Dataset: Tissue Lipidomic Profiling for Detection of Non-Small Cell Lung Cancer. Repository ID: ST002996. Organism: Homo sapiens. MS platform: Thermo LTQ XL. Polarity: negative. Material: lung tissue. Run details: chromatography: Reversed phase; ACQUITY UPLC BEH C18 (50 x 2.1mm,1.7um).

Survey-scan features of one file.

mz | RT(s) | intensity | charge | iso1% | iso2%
821.5321 | 373 | 2.4e6 | 1 | 51 | -
759.5176 | 373 | 2.2e6 | - | - | -
112.9839 | 374 | 9.8e5 | - | - | -
835.5319 | 375 | 1.8e7 | - | - | -
809.5166 | 375 | 3.3e6 | - | - | -
742.5369 | 376 | 7.0e5 | 1 | 40 | -
744.5618 | 379 | 1.9e6 | 1 | 46 | 17
836.5382 | 380 | 7.9e6 | - | - | -
885.5495 | 381 | 1.3e8 | 1 | 52 | 16
828.5744 | 381 | 2.3e7 | 1 | 49 | 14
911.5632 | 381 | 2.7e6 | 1 | 53 | -
734.4971 | 381 | 7.4e5 | 1 | 35 | -
721.5013 | 383 | 1.7e7 | 1 | 45 | 11
749.5794 | 387 | 7.1e6 | 1 | 44 | 12
738.5066 | 390 | 8.3e6 | 1 | 48 | -
568.4934 | 390 | 1.6e6 | 1 | 41 | 9
747.5169 | 391 | 3.2e7 | - | - | -
118.0030 | 391 | 1.1e6 | - | - | -
764.5209 | 394 | 7.8e6 | 1 | 51 | 15
760.5123 | 395 | 4.2e6 | - | - | -
797.5323 | 396 | 3.4e6 | 1 | 54 | -
810.5648 | 397 | 5.7e6 | 1 | 53 | -
764.5475 | 398 | 3.7e6 | 1 | 43 | 10
761.5145 | 398 | 1.8e6 | - | - | -
810.5279 | 400 | 1.9e7 | 1 | 47 | -
836.5809 | 400 | 1.3e6 | 1 | 53 | -
746.5116 | 402 | 1.1e7 | - | - | -
761.5800 | 402 | 2.1e6 | 1 | 48 | 16
861.5484 | 404 | 1.8e7 | 1 | 49 | 15
837.5432 | 404 | 2.9e6 | 1 | 30 | 6
118.0030 | 404 | 1.1e6 | 1 | 8 | -
790.5628 | 405 | 2.5e6 | 1 | 47 | -
772.5268 | 406 | 3.1e6 | - | - | -
840.5740 | 406 | 2.1e6 | 1 | 53 | 16
714.5068 | 407 | 5.1e6 | 1 | 45 | -
740.5224 | 414 | 6.2e6 | 1 | 48 | 12
812.5797 | 414 | 5.8e6 | 1 | 48 | -
824.5441 | 414 | 6.5e5 | 1 | 43 | -
133.9980 | 415 | 6.2e5 | - | - | -
773.5324 | 417 | 1.7e7 | 1 | 48 | -
786.5637 | 417 | 1.3e6 | 1 | 51 | -
838.5948 | 418 | 6.8e6 | 1 | 52 | 13
118.0030 | 418 | 1.2e6 | - | - | -
145.9980 | 424 | 6.8e5 | - | - | -
816.5744 | 426 | 2.6e6 | 1 | 50 | 13
112.9839 | 426 | 7.0e5 | - | - | -
854.5900 | 427 | 5.5e6 | 1 | 53 | 16
878.5901 | 427 | 2.4e6 | 1 | 63 | -
786.5278 | 430 | 1.4e7 | - | - | -
191.0185 | 430 | 9.5e5 | - | - | -
133.9980 | 430 | 6.5e5 | 1 | 8 | -
121.0027 | 430 | 5.6e5 | - | - | -
118.0030 | 432 | 1.2e6 | - | - | -
112.9839 | 432 | 7.2e5 | - | - | -
145.9980 | 433 | 7.5e5 | - | - | -
787.5311 | 434 | 7.0e6 | 1 | 27 | -
880.6039 | 434 | 1.3e6 | 1 | 53 | 21
789.5831 | 434 | 7.7e5 | 1 | 13 | -
788.5796 | 439 | 1.6e6 | - | - | -
814.5939 | 439 | 1.1e6 | 1 | 50 | -
536.5029 | 444 | 9.7e5 | 1 | 43 | -
722.5122 | 445 | 3.9e7 | 1 | 45 | 12
582.5095 | 445 | 3.6e7 | 1 | 40 | 9
599.4993 | 447 | 1.3e6 | 1 | 41 | 12
133.0126 | 447 | 5.5e5 | - | - | -
124.9976 | 448 | 9.8e5 | - | - | -
133.9980 | 449 | 6.4e5 | - | - | -
650.4966 | 450 | 6.1e6 | 1 | 38 | 11
752.5203 | 450 | 9.5e5 | 1 | 43 | -
748.5268 | 451 | 2.1e7 | - | - | -
572.4802 | 451 | 3.1e6 | 1 | 39 | 36
112.9838 | 452 | 1.2e6 | - | - | -
778.5598 | 453 | 8.3e7 | 1 | 45 | 13
887.5633 | 455 | 1.3e7 | 1 | 53 | 15
718.5373 | 455 | 1.0e6 | 1 | 39 | 13
849.5473 | 456 | 6.4e5 | 1 | 66 | -
749.5311 | 458 | 1.4e7 | 1 | 35 | 9
836.5426 | 458 | 9.7e6 | 1 | 51 | -
899.5629 | 458 | 6.8e5 | 1 | 65 | 20
744.5174 | 459 | 1.7e6 | 1 | 28 | -
799.5477 | 459 | 1.4e6 | 1 | 60 | -
735.5174 | 459 | 9.1e5 | - | - | -
812.5434 | 460 | 4.2e7 | 1 | 51 | 14
775.5958 | 463 | 4.1e6 | 1 | 52 | 13
801.5624 | 463 | 6.8e5 | - | - | -
804.5750 | 464 | 4.7e7 | 1 | 48 | 14
775.5475 | 464 | 1.4e7 | 1 | 47 | 13
854.5902 | 465 | 2.2e7 | 1 | 52 | -
698.5119 | 465 | 3.1e6 | 1 | 41 | 11
761.5344 | 465 | 2.7e6 | 1 | 46 | 10
880.6053 | 465 | 1.1e6 | 1 | 52 | -
725.5308 | 466 | 1.0e6 | - | - | -
790.5372 | 467 | 3.2e6 | 1 | 48 | -
702.5432 | 467 | 5.7e5 | 1 | 49 | 20
913.5795 | 470 | 3.6e6 | 1 | 53 | 17
133.0126 | 470 | 6.0e5 | - | - | -
792.5501 | 474 | 1.2e6 | 1 | 46 | -
145.9980 | 476 | 7.3e5 | - | - | -
133.9980 | 480 | 6.3e5 | 1 | 7 | -
838.5590 | 482 | 1.8e7 | 1 | 52 | 16
